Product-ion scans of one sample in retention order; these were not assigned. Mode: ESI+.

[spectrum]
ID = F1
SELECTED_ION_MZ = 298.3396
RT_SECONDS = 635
  Ion m/z rel. int.
-------------------
  137.945      0.60
  158.964      0.67
  184.889      1.00
  227.954      0.47
  240.245      0.51
  251.213      0.46
  296.300      0.56

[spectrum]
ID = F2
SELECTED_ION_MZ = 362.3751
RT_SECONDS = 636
  Ion m/z rel. int.
-------------------
  122.982      0.12
  158.964      0.54
  188.902      0.11
  226.952      1.00
  281.885      0.11
  294.209      0.12
  353.284      0.10
  358.295      0.12
  360.232      0.15
  360.327      0.18

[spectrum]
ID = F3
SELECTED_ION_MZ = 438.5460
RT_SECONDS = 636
  Ion m/z rel. int.
-------------------
  168.989      0.49
  243.293      0.46
  340.366      1.00
  362.331      0.43
  369.177      0.41
  371.160      0.92
  395.237      0.39
  406.228      0.38
  410.870      0.36
  426.938      0.40

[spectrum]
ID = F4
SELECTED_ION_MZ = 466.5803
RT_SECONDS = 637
  Ion m/z rel. int.
-------------------
  175.012      0.93
  184.886      0.93
  226.955      1.00
  235.133      0.91
  265.955      0.83
  368.321      0.93
  387.273      0.85
  463.273      0.85
  464.234      0.91
  465.010      0.96

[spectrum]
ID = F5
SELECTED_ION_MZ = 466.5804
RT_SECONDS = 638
  Ion m/z rel. int.
-------------------
  214.182      0.70
  243.939      0.67
  265.965      0.83
  270.247      1.00
  282.069      0.63
  329.938      0.71
  331.755      0.64
  346.902      0.66
  464.238      0.74
  464.277      0.77

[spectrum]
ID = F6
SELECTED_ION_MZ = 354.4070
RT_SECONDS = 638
  Ion m/z rel. int.
-------------------
  259.007      0.24
  281.297      0.25
  284.294      1.00
  285.304      0.47
  294.858      0.23
  300.293      0.27
  314.192      0.28
  318.163      0.28
  323.077      0.24
  333.850      0.30

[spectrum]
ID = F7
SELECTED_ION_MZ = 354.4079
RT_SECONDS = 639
  Ion m/z rel. int.
-------------------
  138.125      0.10
  240.859      0.13
  254.108      0.10
  255.232      0.10
  284.294      1.00
  285.297      0.12
  287.111      0.10
  290.924      0.11
  298.309      0.09
  300.287      0.16

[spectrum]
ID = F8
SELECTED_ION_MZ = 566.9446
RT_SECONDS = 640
  Ion m/z rel. int.
-------------------
  158.964      0.80
  226.951      0.78
  294.938      0.31
  362.926      0.94
  430.250      0.11
  430.914      1.00
  445.273      0.12
  498.900      0.15
  525.311      0.11
  526.312      0.14

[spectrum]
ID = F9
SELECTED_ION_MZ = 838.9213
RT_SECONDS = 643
  Ion m/z rel. int.
-------------------
  226.948      1.00
  362.924      0.14
  430.914      0.31
  441.300      0.22
  498.898      0.11
  566.883      0.37
  634.876      0.19
  702.866      0.23
  770.861      0.17
  836.597      0.10

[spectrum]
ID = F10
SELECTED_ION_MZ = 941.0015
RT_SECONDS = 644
  Ion m/z rel. int.
-------------------
  158.962      0.20
  226.952      0.59
  284.927      0.12
  494.561      0.14
  498.906      0.12
  522.598      1.00
  523.604      0.36
  524.595      0.26
  566.888      0.18
  634.875      0.12

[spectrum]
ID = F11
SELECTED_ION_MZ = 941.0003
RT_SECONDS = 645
  Ion m/z rel. int.
-------------------
  158.961      0.08
  226.950      0.43
  349.233      0.10
  522.595      1.00
  523.598      0.41
  524.593      0.10
  566.879      0.11
  634.863      0.13
  808.883      0.08
  906.861      0.11

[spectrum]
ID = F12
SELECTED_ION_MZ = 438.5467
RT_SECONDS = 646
  Ion m/z rel. int.
-------------------
  185.883      0.73
  214.258      0.78
  242.283      0.63
  249.179      0.63
  285.303      0.61
  337.368      0.60
  356.234      0.60
  389.084      0.63
  436.228      1.00
  436.488      0.76

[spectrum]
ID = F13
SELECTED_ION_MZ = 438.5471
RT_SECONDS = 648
  Ion m/z rel. int.
-------------------
   89.899      0.27
  214.258      0.35
  215.261      0.28
  217.069      0.25
  242.281      0.34
  271.337      0.23
  304.994      0.27
  357.283      0.24
  371.161      1.00
  379.221      0.26

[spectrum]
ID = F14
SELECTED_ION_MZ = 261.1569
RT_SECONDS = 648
  Ion m/z rel. int.
-------------------
  117.842      0.74
  149.977      1.00
  178.984      0.76
  190.978      0.80
  195.209      0.86
  242.041      0.86
  259.087      0.74
  259.112      0.94
  259.221      0.71
  259.286      0.80

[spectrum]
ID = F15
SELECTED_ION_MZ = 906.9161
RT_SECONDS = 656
  Ion m/z rel. int.
-------------------
  158.962      0.11
  226.951      1.00
  265.968      0.14
  362.926      0.32
  430.911      0.27
  498.901      0.20
  634.880      0.26
  702.866      0.27
  770.858      0.23
  838.861      0.11

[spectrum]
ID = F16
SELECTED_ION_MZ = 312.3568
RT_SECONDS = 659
  Ion m/z rel. int.
-------------------
  102.090      0.77
  129.136      0.69
  151.083      0.59
  158.962      0.97
  159.960      0.49
  203.796      0.52
  243.946      1.00
  293.173      0.49
  310.135      0.53
  310.315      0.53

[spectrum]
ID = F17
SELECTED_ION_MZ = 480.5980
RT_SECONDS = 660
  Ion m/z rel. int.
-------------------
  141.159      0.17
  142.938      0.19
  242.927      0.18
  282.895      0.17
  413.249      0.18
  441.298      1.00
  459.478      0.17
  477.367      0.25
  478.306      0.18
  478.529      0.26

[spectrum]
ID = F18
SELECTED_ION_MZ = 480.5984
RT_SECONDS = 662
  Ion m/z rel. int.
-------------------
  128.145      0.39
  157.031      0.38
  186.090      0.45
  225.825      0.38
  227.785      0.51
  242.280      0.44
  294.943      0.53
  313.174      0.38
  366.977      0.39
  441.296      1.00

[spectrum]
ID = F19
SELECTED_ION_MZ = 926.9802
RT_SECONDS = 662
  Ion m/z rel. int.
-------------------
  158.964      0.13
  226.953      0.32
  362.922      0.08
  388.848      0.07
  481.757      0.07
  494.566      1.00
  495.570      0.33
  496.568      0.11
  522.590      0.09
  923.032      0.09

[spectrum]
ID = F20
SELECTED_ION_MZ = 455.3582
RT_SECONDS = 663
  Ion m/z rel. int.
-------------------
  162.948      0.22
  226.828      0.22
  252.877      0.47
  253.875      0.28
  261.031      0.32
  341.886      0.23
  413.267      0.33
  422.470      0.21
  452.519      1.00
  453.522      0.40

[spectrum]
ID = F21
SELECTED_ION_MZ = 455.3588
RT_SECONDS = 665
  Ion m/z rel. int.
-------------------
  216.921      0.25
  243.289      0.25
  317.917      0.25
  352.363      0.25
  390.974      0.25
  413.260      0.46
  452.516      1.00
  453.288      0.26
  453.519      0.42
  453.800      0.38

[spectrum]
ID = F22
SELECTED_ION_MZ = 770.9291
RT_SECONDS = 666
  Ion m/z rel. int.
-------------------
  158.963      0.44
  226.952      1.00
  294.938      0.14
  362.926      0.29
  430.915      0.43
  431.912      0.17
  498.901      0.43
  524.834      0.14
  566.893      0.38
  634.873      0.20

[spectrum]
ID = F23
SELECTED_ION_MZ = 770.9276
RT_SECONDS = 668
  Ion m/z rel. int.
-------------------
  111.144      0.09
  116.084      0.07
  158.964      0.28
  226.953      1.00
  228.956      0.08
  362.928      0.23
  430.921      0.19
  498.904      0.31
  566.889      0.26
  701.395      0.10

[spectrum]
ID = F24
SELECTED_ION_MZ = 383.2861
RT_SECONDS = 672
  Ion m/z rel. int.
-------------------
  175.054      0.07
  205.085      0.06
  229.094      0.06
  305.766      0.07
  315.208      0.14
  317.206      0.06
  342.220      1.00
  343.226      0.14
  344.220      0.36
  345.225      0.14

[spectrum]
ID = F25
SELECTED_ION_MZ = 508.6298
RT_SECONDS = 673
  Ion m/z rel. int.
-------------------
  184.905      0.39
  226.951      0.74
  256.261      0.62
  284.296      1.00
  285.302      0.44
  371.164      0.58
  438.346      0.41
  464.504      0.42
  467.115      0.41
  470.355      0.38

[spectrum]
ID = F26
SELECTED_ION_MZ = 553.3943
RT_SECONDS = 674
  Ion m/z rel. int.
-------------------
  216.919      0.05
  441.219      0.13
  442.217      0.05
  497.279      1.00
  498.283      0.42
  499.286      0.08
  508.546      0.13
  509.548      0.04
  550.630      0.11
  551.360      0.04

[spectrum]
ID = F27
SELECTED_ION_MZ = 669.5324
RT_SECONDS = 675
  Ion m/z rel. int.
-------------------
  136.114      0.30
  226.952      1.00
  228.974      0.27
  265.962      0.26
  294.938      0.36
  362.925      0.36
  430.914      0.57
  498.894      0.27
  666.976      0.41
  667.402      0.43

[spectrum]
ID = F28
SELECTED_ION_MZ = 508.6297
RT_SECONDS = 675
  Ion m/z rel. int.
-------------------
  111.081      0.22
  156.831      0.25
  241.184      0.24
  256.264      1.00
  257.266      0.52
  268.302      0.25
  284.292      0.34
  414.785      0.24
  505.541      0.27
  506.560      0.23

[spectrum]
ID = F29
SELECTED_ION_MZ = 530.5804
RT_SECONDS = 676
  Ion m/z rel. int.
-------------------
  123.940      0.22
  133.972      0.19
  158.966      0.37
  226.953      1.00
  331.183      0.22
  357.162      0.19
  430.916      0.48
  482.780      0.19
  527.464      0.21
  528.545      0.40

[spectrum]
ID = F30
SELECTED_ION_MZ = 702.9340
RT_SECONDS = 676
  Ion m/z rel. int.
-------------------
  158.962      0.52
  226.950      1.00
  362.927      0.67
  430.914      0.60
  431.913      0.21
  498.903      0.15
  566.889      0.13
  669.458      0.15
  669.971      0.17
  699.495      0.17

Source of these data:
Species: Cyanobacteria
Mass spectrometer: maXis
Preparation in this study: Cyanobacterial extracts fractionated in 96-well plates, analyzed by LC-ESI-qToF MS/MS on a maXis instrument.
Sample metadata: method: LC-ESI-qToF MS/MS, maXis
Title: Cyanobacteria
